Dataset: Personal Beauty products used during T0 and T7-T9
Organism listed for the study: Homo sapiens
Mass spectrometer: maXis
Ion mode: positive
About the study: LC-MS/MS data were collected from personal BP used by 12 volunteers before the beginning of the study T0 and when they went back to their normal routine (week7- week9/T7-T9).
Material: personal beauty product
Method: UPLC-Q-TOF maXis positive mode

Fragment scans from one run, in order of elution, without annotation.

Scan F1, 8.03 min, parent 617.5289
139.9768 138
151.9743 118
185.0119 191
199.0009 104
218.0404 135
229.0673 163
235.0879 109
241.1064 208
281.0966 160
337.2036 199
339.1830 149
353.1853 109
353.2820 112
354.1991 168
355.1951 146
357.1930 168
598.0942 112
617.5300 999

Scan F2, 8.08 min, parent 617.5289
151.0370 127
191.0251 129
213.1364 139
233.1735 136
241.0507 158
241.0785 146
249.1362 129
270.0480 122
337.1775 175
337.2363 136
339.1904 115
354.1896 158
355.1935 136
581.4907 122
596.5342 151
614.4465 127
615.4473 141
617.5278 999

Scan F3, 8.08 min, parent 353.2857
87.0421 584
99.0619 558
113.1366 662
155.1497 376
157.1420 273
183.1722 610
199.0175 376
213.1452 727
221.8110 506
265.0857 545
301.2885 506
313.2935 415
331.3081 766
332.8877 454
333.2795 701
335.3551 999
336.1674 337
351.2892 415

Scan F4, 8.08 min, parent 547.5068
108.0916 201
109.0964 201
111.0780 243
111.1178 234
133.0978 218
137.1299 288
141.0867 197
207.1996 284
213.1684 247
214.2233 243
269.2547 201
298.3415 292
367.3035 218
378.1418 280
445.3776 255
529.5009 703
545.3604 218
547.5088 999

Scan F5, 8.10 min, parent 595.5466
89.0624 153
107.0833 137
131.0790 179
132.0550 146
141.1079 131
163.1470 140
181.1411 133
223.1543 190
227.0107 153
343.2759 182
399.1785 190
470.6646 131
491.1361 164
507.1115 129
577.5408 259
578.5444 195
593.6686 129
595.5478 999

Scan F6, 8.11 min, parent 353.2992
101.0584 91
131.0950 79
147.0880 68
165.1642 57
213.0667 41
271.2646 76
289.2845 65
291.0828 43
301.9133 89
305.2941 64
307.2041 69
310.3095 95
313.2934 62
329.9091 65
331.3039 62
332.1481 65
351.2072 58
353.3015 999

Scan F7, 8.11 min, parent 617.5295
175.1445 115
189.0054 157
217.0696 143
269.0818 123
270.0773 154
281.2397 109
281.2797 149
334.2783 112
335.2276 121
336.1786 157
337.1891 149
354.2114 337
389.2240 149
441.6889 182
596.5425 123
599.4606 121
615.4550 427
617.5283 999

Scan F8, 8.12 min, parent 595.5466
93.0682 84
97.0421 66
179.0893 71
189.1311 67
282.2541 60
309.2808 58
310.8947 82
311.2207 58
326.2543 66
327.2259 67
339.2068 74
343.2621 139
344.2654 121
345.1495 57
360.1226 85
391.2977 55
577.5412 185
595.5449 999

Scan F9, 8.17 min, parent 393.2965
126.0501 29
223.1689 33
223.8376 27
247.8761 29
265.1501 25
265.7169 24
267.0667 26
285.8591 24
306.2567 39
339.2175 43
346.2322 26
353.2462 43
353.2823 26
353.3411 26
354.2348 29
365.7198 31
391.3137 43
393.2974 999

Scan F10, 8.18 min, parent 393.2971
82.9424 101
167.0322 77
173.0175 77
179.0921 143
245.1392 65
261.2191 95
327.2231 81
336.1786 73
349.2468 109
351.1404 97
353.3642 121
353.7791 59
354.2803 83
376.3158 105
377.3233 79
379.8179 101
391.3177 101
393.2970 999

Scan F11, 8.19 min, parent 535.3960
168.0306 152
217.0376 126
225.0352 118
235.1321 136
253.2703 180
256.2673 136
265.2509 126
309.1797 147
335.2178 178
347.1138 136
393.3071 142
407.2905 113
503.1041 98
512.9259 103
518.5105 100
528.1564 108
533.3794 131
535.3911 999

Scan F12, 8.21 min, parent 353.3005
75.0226 42
97.0972 38
104.8549 36
112.1241 39
113.0988 39
124.1162 37
129.0705 44
147.0860 82
171.1349 39
188.9266 56
271.2587 38
314.2203 45
331.3052 36
332.3026 36
335.3231 47
345.2316 37
351.2773 36
353.3016 999

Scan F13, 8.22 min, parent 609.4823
147.0908 116
160.9961 106
233.0444 115
266.2625 116
279.2303 100
284.8224 124
309.2816 111
315.2308 317
316.2347 142
327.2264 999
328.1610 118
455.2968 104
461.9255 124
563.3611 144
606.6924 324
607.4506 140
607.5342 186
607.7072 156

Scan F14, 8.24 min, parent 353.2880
99.0620 534
129.0771 366
150.9663 267
184.8768 310
207.1712 248
215.1732 441
271.2606 621
272.2660 341
289.2783 360
292.2783 298
295.1573 285
314.2904 261
317.3004 304
331.2959 261
348.9906 298
351.1778 410
351.2635 254
353.2838 999

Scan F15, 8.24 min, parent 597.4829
83.0838 118
121.0981 134
283.2540 98
289.1936 112
293.1626 122
298.3491 104
299.3148 110
315.0980 98
315.2258 246
327.2262 999
327.2609 118
328.2296 330
408.9655 102
472.1457 96
559.3897 102
583.5454 98
595.3604 100
595.5435 439

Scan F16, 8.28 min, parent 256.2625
89.0625 259
115.9645 305
131.1043 310
137.1291 259
161.1070 274
173.0804 290
181.1574 129
228.8870 228
233.8978 404
239.1904 191
247.8705 290
256.2646 999

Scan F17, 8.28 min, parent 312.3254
97.0971 91
109.0986 95
158.9693 97
171.1556 99
179.1748 72
200.9662 84
205.8799 75
227.1878 92
231.0516 73
252.8089 80
253.2518 122
254.2682 97
256.2670 192
257.0463 81
257.2649 111
271.2604 138
310.3080 86
312.3266 999

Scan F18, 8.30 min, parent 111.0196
89.0005 970
106.0122 797
107.0093 999
109.0093 941
111.0173 782

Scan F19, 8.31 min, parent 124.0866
105.9610 161
124.0854 999

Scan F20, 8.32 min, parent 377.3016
133.0872 70
161.0082 70
198.9977 98
199.0273 69
199.1604 43
250.0940 75
287.9672 59
294.1398 43
334.2926 39
348.8897 76
353.2366 47
354.2410 91
357.2007 63
371.1269 78
371.2073 40
371.2533 40
375.2387 53
377.3004 999

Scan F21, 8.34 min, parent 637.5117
140.0659 287
229.0338 197
233.8942 220
276.1683 208
279.2228 240
291.2149 220
309.2749 236
340.1996 232
341.2443 999
342.2449 433
371.2150 208
407.1014 381
411.1426 271
465.7303 232
540.4247 216
575.3654 224
634.5972 193
637.5152 252

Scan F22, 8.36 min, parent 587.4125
185.8808 320
251.1390 193
296.8602 217
307.1692 193
319.9045 254
324.9091 189
328.1890 240
352.8745 231
357.1897 226
394.0277 207
465.1173 311
514.3402 189
516.0278 240
542.2012 297
565.9769 174
584.5387 231
585.4090 203
587.4179 999

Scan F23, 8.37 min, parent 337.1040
83.0873 355
109.0985 435
113.1366 288
125.0323 460
129.1086 515
157.1221 319
184.8929 294
218.8777 294
227.1995 343
237.1743 343
254.8546 331
268.2607 337
279.2663 294
297.2750 600
301.2816 331
308.9035 362
334.1512 380
337.1082 999

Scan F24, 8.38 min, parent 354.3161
89.0399 303
129.0747 518
131.0836 363
154.9641 348
155.9655 451
162.1025 451
165.0238 311
188.0392 340
217.0317 377
240.0764 274
312.3333 303
313.2970 311
315.1472 348
331.2993 881
332.3165 999
335.7084 318
335.9780 289
354.3181 437

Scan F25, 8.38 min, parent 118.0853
118.0863 999

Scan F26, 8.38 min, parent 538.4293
97.0990 447
113.1366 503
133.0874 374
140.0685 455
144.1135 512
158.9641 487
181.9152 398
211.2426 398
279.2729 463
283.2630 666
295.2390 495
344.3229 536
387.3204 414
391.3175 422
423.3209 382
489.7803 414
521.4479 414
538.4289 999

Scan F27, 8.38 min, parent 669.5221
115.0776 578
155.1742 532
161.0815 541
175.1323 999
195.0689 559
206.0651 596
215.1788 586
233.1848 605
251.1833 578
279.0769 541
311.0596 559
311.3329 623
312.0631 825
332.2388 559
409.2386 532
429.2726 586
488.3382 568
565.4796 541

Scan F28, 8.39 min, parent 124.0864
82.9443 125
95.9390 153
124.0860 999

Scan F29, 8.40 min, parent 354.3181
97.0325 280
99.0590 400
100.0658 453
117.0718 333
143.1393 486
153.0916 280
169.1381 406
184.8905 426
185.0473 413
218.8634 286
229.1909 360
310.3032 346
313.2996 386
325.8206 406
331.3011 939
331.3304 293
350.3178 466
354.3227 999

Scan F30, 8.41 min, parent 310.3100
158.9669 138
174.9872 108
200.8537 105
212.8556 127
222.2618 64
233.1143 72
233.2266 64
269.1673 77
270.2872 105
271.2719 97
288.1065 92
291.2769 92
292.8364 121
295.0689 84
308.3105 75
310.3105 999

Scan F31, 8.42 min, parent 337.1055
107.1082 158
108.9451 121
109.0967 74
168.0441 191
171.0309 154
173.1250 141
177.1635 231
190.8992 124
218.8665 164
227.1970 60
236.9667 121
257.2442 144
257.8983 64
278.2148 67
297.2654 181
298.1263 158
302.7956 151
337.1074 999

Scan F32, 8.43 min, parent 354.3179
83.0821 241
109.1029 250
112.1178 200
114.0756 209
157.9809 331
167.1430 291
222.9797 286
267.2594 254
280.1214 209
289.7961 177
312.0920 209
313.3209 372
330.8821 182
331.3040 667
343.1774 268
349.0134 223
349.8459 200
354.3167 999

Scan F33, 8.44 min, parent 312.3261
81.0702 70
114.0882 45
127.1487 49
174.1753 75
217.1549 54
250.0882 42
256.0814 25
270.0679 81
270.2752 70
271.2780 83
272.1596 92
284.3056 67
286.0312 72
286.1086 56
310.3084 67
312.3273 999

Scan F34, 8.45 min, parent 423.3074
101.0626 474
131.0041 503
159.0294 466
162.9644 474
167.0392 555
207.8212 518
211.1099 503
262.0168 474
284.8161 562
321.1365 481
358.7888 459
359.2072 999
361.2010 599
377.2192 932
378.2158 651
395.2249 548
397.2272 614
423.3121 792

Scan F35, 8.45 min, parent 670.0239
81.0308 884
100.1234 573
117.0956 999
155.1811 770
163.1116 467
175.1355 516
206.1309 631
247.2417 508
253.2882 704
275.1292 500
306.2505 639
311.3320 475
370.3784 467
428.3386 475
513.7144 712
583.4682 598
641.7349 540
662.8561 491

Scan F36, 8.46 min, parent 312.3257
87.0737 34
99.1134 86
102.0884 125
189.1313 92
200.8758 72
201.8519 87
219.8613 58
230.1065 80
232.1284 49
266.1064 86
270.2757 63
271.2675 89
272.2644 18
310.3063 63
312.3271 999

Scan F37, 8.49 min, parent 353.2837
97.0421 238
128.1031 230
147.0736 166
159.1245 238
239.0916 200
300.7366 200
308.8999 121
312.2106 249
312.3687 106
313.2970 238
331.3000 192
331.3479 109
335.2350 136
338.3287 166
351.2631 147
353.2856 999

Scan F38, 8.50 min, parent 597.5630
101.0464 117
155.1125 122
159.0442 138
191.1817 174
202.9831 131
252.0504 122
279.2263 122
289.2271 117
313.3058 122
317.1123 138
345.2812 153
346.2807 147
375.0863 129
551.6672 140
577.4824 207
595.4393 219
595.5052 110
597.5616 999

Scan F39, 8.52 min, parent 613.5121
127.0722 44
223.0649 54
302.0581 32
329.1799 33
329.2433 999
330.2432 175
330.3229 38
331.2564 69
335.2237 30
361.2738 35
371.0885 38
594.3748 33
597.5616 154
598.5660 196
599.5643 50

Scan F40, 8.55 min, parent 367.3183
108.8931 24
121.1506 25
147.1171 26
148.9918 22
238.9720 32
266.2362 33
318.0799 31
326.3337 23
329.1084 28
344.8804 23
348.6787 23
351.7629 24
352.3597 26
360.7949 28
361.4069 31
363.3824 28
365.1369 23
367.3187 999

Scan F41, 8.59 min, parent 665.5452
98.9670 39
99.1194 46
113.1325 40
117.0921 70
133.0807 36
175.1277 37
196.1897 48
233.1656 42
309.2743 38
311.3295 88
333.2756 45
355.2581 999
356.2599 171
357.2699 37
369.3715 148
427.4191 38
533.0613 41
599.4373 37

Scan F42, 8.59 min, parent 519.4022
135.1181 135
177.1104 84
191.9029 98
238.9291 93
301.2177 137
302.2247 88
319.2246 286
320.2393 128
369.2115 107
378.3473 98
399.3697 98
450.4692 77
455.1989 70
455.5212 95
458.4026 130
503.3140 91
517.3812 118
519.4031 999

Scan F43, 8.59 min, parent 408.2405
170.9977 637
174.9934 228
184.9877 366
186.9859 231
191.0006 455
196.0728 224
199.0245 295
201.0208 224
231.0515 249
249.1240 363
367.2144 999
368.2160 391
369.2060 512
371.3997 238
385.2210 811
386.2287 238
387.2198 352
391.2865 228

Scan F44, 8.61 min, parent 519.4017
151.0738 108
204.9139 118
217.0348 120
284.8187 86
318.2182 88
319.2301 205
320.2323 93
355.2578 93
367.0905 91
415.2491 86
441.0922 95
454.3466 99
482.1333 112
515.3422 105
515.4054 112
516.3627 141
517.3943 120
519.4009 999

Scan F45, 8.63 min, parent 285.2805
85.0982 375
110.1059 361
126.1396 270
161.1295 215
190.1195 250
194.8802 479
233.9037 201
238.8920 243
242.9900 229
243.8926 264
245.8765 430
261.8982 395
263.9007 347
265.2542 305
279.9103 694
281.8937 430
285.2832 999

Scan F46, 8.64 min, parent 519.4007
87.0440 389
143.0036 294
176.1142 338
181.9474 338
188.1047 397
190.9098 301
199.1214 426
275.0796 316
281.2399 426
319.2146 478
345.2052 294
409.0135 360
464.8904 382
482.6964 330
498.2864 419
516.3760 323
517.3553 375
519.3993 999

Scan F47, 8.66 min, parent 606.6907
147.0688 100
184.8875 98
247.2446 139
284.8218 153
298.3496 125
300.3507 119
333.2180 105
382.2898 100
436.0211 132
454.9355 105
470.3587 116
512.7907 114
553.9858 137
560.1230 128
603.4075 185
603.4931 176
603.8887 112
606.6944 999

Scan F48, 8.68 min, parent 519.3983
178.8977 218
188.9014 267
191.9052 267
195.1742 218
202.0974 346
211.2077 228
295.2250 228
319.2216 193
327.1523 193
342.3223 193
342.7564 228
381.3211 287
385.7097 183
405.3303 188
409.1295 188
476.3138 193
517.3807 223
519.4041 999

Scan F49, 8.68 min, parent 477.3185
123.1189 353
136.0831 315
153.0655 272
153.0888 294
210.1198 267
223.1184 272
277.8558 427
279.2289 999
352.1986 246
353.2141 272
355.2083 310
375.0320 289
414.2563 305
434.7760 262
439.2894 310
443.3153 305
461.3977 326
475.3510 246

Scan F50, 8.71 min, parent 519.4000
147.1168 250
181.1088 158
182.8681 145
183.1908 131
189.0025 147
207.0248 124
224.2065 160
243.0608 137
256.1667 145
310.3022 147
319.2235 686
320.2247 223
320.2884 160
321.2269 142
476.4091 150
494.1670 139
517.3705 294
519.4001 999

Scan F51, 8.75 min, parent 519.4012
90.9750 142
185.0390 104
190.9007 95
248.0864 132
305.1346 138
319.2227 162
320.2250 104
337.8173 114
361.1916 121
363.1967 93
412.2849 121
417.2551 125
417.3014 112
431.3224 104
453.1862 121
462.9552 104
473.3181 188
519.3987 999

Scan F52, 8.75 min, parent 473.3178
105.0686 293
118.9376 358
170.9942 303
229.1004 348
249.0715 636
262.8336 368
284.8086 373
305.1314 999
306.1286 288
361.1899 535
363.2535 323
412.1759 303
417.2656 590
417.3461 358
418.2539 313
471.3265 288
471.3576 504
473.3184 479

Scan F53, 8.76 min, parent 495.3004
182.8900 102
213.1947 161
232.8833 135
290.1376 91
302.8678 119
306.2748 88
312.8295 133
348.1667 112
371.2119 126
385.2928 121
404.7350 102
409.2832 86
449.1031 95
452.2599 79
477.3871 142
492.5487 123
493.3348 130
495.3013 999

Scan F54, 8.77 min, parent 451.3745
125.0969 357
198.1829 305
209.1589 428
214.0519 370
228.2287 311
229.2269 331
243.0614 376
256.2627 344
318.8427 357
344.7734 350
367.2048 480
393.2196 318
406.3565 298
407.9329 409
409.1987 376
427.2407 389
449.5076 376
451.3746 999

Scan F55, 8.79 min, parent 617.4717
158.0956 149
303.0580 120
309.2846 164
317.1976 151
318.2146 108
326.2762 138
335.2241 161
337.2397 123
357.0962 120
361.2896 113
492.7902 159
532.5196 166
584.3951 197
613.3448 108
614.4087 149
615.4916 177
615.5821 113
617.4707 999

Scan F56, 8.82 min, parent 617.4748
97.1049 159
140.0686 159
174.8108 150
197.1962 203
198.1605 170
212.1337 200
219.9823 144
283.1102 144
297.1861 185
335.2215 263
335.7233 168
337.2440 180
338.2414 147
459.9957 138
570.8643 180
572.0761 138
615.4623 233
617.4714 999

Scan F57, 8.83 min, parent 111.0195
78.9965 326
88.0075 342
97.0070 999
100.0121 282
100.0956 141
100.9067 147
101.0086 201
106.0143 369
108.0174 391
109.0011 429
109.0188 364

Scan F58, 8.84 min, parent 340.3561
95.0899 32
130.1250 36
153.1296 35
156.1321 28
158.9953 31
200.2059 40
209.2280 28
231.0515 29
256.2660 33
284.0879 31
284.2371 40
284.2921 189
285.2980 62
294.1779 39
296.1213 30
316.1346 53
322.3204 29
340.3572 999

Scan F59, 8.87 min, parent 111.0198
88.0009 999
97.0071 856
99.9823 228
100.0420 357
101.0081 742
101.0466 185
101.8897 328
106.0328 899

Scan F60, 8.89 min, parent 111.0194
88.0057 782
89.0003 999
92.9464 840
97.0116 855
98.0043 869
98.9592 377
98.9928 623
99.9028 478
100.0101 883
104.1294 652
106.0143 927
108.9555 159
109.0174 840
111.0195 521

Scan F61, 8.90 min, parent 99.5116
88.0019 749
97.0102 999
97.0658 724
97.9512 724
98.0083 874

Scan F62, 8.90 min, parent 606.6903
177.1105 81
177.1290 83
289.1770 113
298.3482 287
299.3494 115
309.2885 127
311.3056 96
313.1146 83
339.0612 89
349.0987 102
354.4209 159
466.2724 85
489.8603 87
524.6633 83
603.5283 102
604.3979 96
604.6765 87
606.6876 999

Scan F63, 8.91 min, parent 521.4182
133.0876 452
147.1149 239
157.9808 207
190.9026 218
259.0840 335
278.1815 213
291.1988 181
319.2300 186
352.2519 239
364.7901 186
381.3310 239
439.1075 207
483.6803 207
484.2838 324
503.7515 234
517.6696 202
519.4046 505
521.4170 999

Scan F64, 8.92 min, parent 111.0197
88.0056 496
88.0243 77
89.0025 542
97.0081 906
99.0225 736
99.8630 178
100.0119 937
101.0106 503
106.0150 999

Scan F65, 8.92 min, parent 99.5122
88.0056 832
99.5109 999

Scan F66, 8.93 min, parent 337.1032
97.0991 360
107.9658 483
111.1180 401
116.9729 590
126.9695 418
142.1184 311
173.0281 311
218.0377 221
233.8948 426
239.0613 524
259.0807 295
287.1487 393
290.8799 459
298.1295 336
298.3080 319
318.1368 303
319.2725 311
337.1045 999

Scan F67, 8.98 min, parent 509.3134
125.1414 281
177.1103 350
190.8742 304
190.9016 270
318.7787 287
335.1880 356
340.1892 316
342.7718 247
343.7737 316
381.3266 276
408.7885 344
418.2888 287
453.7916 327
465.4023 310
469.3463 270
469.4324 293
489.7894 321
509.3111 999

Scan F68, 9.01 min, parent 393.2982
90.9751 139
119.0526 147
139.1479 156
149.0201 125
165.9217 167
171.1400 153
184.8877 198
185.0102 269
194.9109 150
199.0263 147
264.0643 141
268.9714 173
283.2308 150
323.2587 328
349.1914 136
364.8659 153
373.8174 127
393.2996 999

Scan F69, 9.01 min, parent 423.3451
90.9713 115
125.8274 102
128.1483 110
169.0528 102
177.1157 98
181.0585 113
184.8891 80
192.8984 74
200.8591 84
201.1579 84
232.8652 92
237.2634 74
244.8376 76
342.1724 74
343.1623 129
362.1823 104
400.8133 107
423.3422 999

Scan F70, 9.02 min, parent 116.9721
112.6741 999

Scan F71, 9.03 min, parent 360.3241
131.0679 23
133.0853 105
136.0766 63
162.9167 87
182.9950 96
190.9078 96
193.1194 79
266.1360 20
268.9715 117
271.7369 56
286.8558 58
325.7166 115
334.2776 97
352.1772 72
356.8975 78
358.1831 96
358.2809 69
360.3254 999

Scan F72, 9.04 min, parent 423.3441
86.0952 212
162.9062 130
180.9194 253
221.9832 188
250.8876 167
310.8428 143
315.3030 65
351.8341 53
357.2807 208
357.8295 285
382.8659 175
385.1995 184
389.2720 220
402.2316 135
405.3636 102
409.2875 216
421.3565 90
423.3495 999

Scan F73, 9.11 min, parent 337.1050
83.0240 999
114.0924 745
118.0029 983
143.1083 698
155.0410 809
172.9888 935
180.0700 872
205.0392 412
254.2490 603
257.1387 603
275.1160 809
293.1218 634
294.2154 983
316.1364 761
319.2901 745
321.3217 666
328.8561 476
335.2208 824

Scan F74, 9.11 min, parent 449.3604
103.0488 114
151.0958 94
208.0850 120
213.0032 116
221.1456 123
223.1100 89
228.2737 109
238.9137 158
312.9878 103
332.8119 96
337.1345 98
344.7623 87
384.3062 96
384.7350 107
401.2630 147
402.7139 107
420.0106 100
449.3626 999
